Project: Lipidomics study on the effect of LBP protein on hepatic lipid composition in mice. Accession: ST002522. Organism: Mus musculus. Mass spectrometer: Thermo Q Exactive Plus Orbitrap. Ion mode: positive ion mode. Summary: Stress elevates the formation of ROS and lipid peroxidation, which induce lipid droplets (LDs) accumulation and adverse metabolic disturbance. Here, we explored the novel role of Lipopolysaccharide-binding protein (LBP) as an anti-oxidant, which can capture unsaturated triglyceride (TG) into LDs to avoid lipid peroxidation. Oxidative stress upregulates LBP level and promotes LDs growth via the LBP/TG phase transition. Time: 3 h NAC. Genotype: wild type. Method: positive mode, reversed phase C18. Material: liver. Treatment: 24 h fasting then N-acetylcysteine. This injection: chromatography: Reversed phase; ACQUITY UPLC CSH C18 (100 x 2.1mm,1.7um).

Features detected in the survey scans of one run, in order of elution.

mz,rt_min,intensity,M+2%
681.3630,4.91,1.3e6,8
1263.5917,4.91,1.1e6,32
301.2299,4.91,6.0e5,-
735.4238,4.91,4.2e5,-
1258.6372,4.91,3.8e5,30
1286.6682,4.93,1.7e6,28
731.3930,4.93,8.3e5,12
1342.7307,4.95,5.7e5,35
539.0728,5.02,5.7e5,58
490.4246,5.04,3.8e5,-
567.3789,5.06,4.5e6,6
545.3973,5.06,1.4e6,-
590.4560,5.06,6.6e5,-
583.3532,5.06,5.1e5,-
415.3343,5.06,4.7e5,-
471.1043,5.09,1.2e6,60
546.4040,5.09,9.3e5,5
308.0428,5.09,6.6e5,51
574.4369,5.11,6.3e6,9
473.3170,5.11,3.7e6,6
560.4215,5.11,2.4e6,8
426.4659,5.11,4.9e5,-
518.3749,5.13,3.7e6,6
490.3436,5.13,5.6e5,-
593.3950,5.15,4.4e6,7
571.4126,5.15,1.5e6,7
616.4723,5.15,6.7e5,-
609.3693,5.15,5.6e5,-
460.2684,5.15,5.3e5,-
441.3500,5.15,4.7e5,-
579.3789,5.18,4.5e5,-
605.3953,5.25,4.4e5,11
619.4112,5.43,5.4e5,14
510.4512,5.43,4.7e5,-
484.4353,5.43,3.7e5,-
580.4327,5.55,6.3e5,-
884.5419,5.57,1.9e6,19
385.2727,5.57,7.0e5,-
774.5629,5.60,7.3e5,-
1011.6158,5.62,4.1e5,26
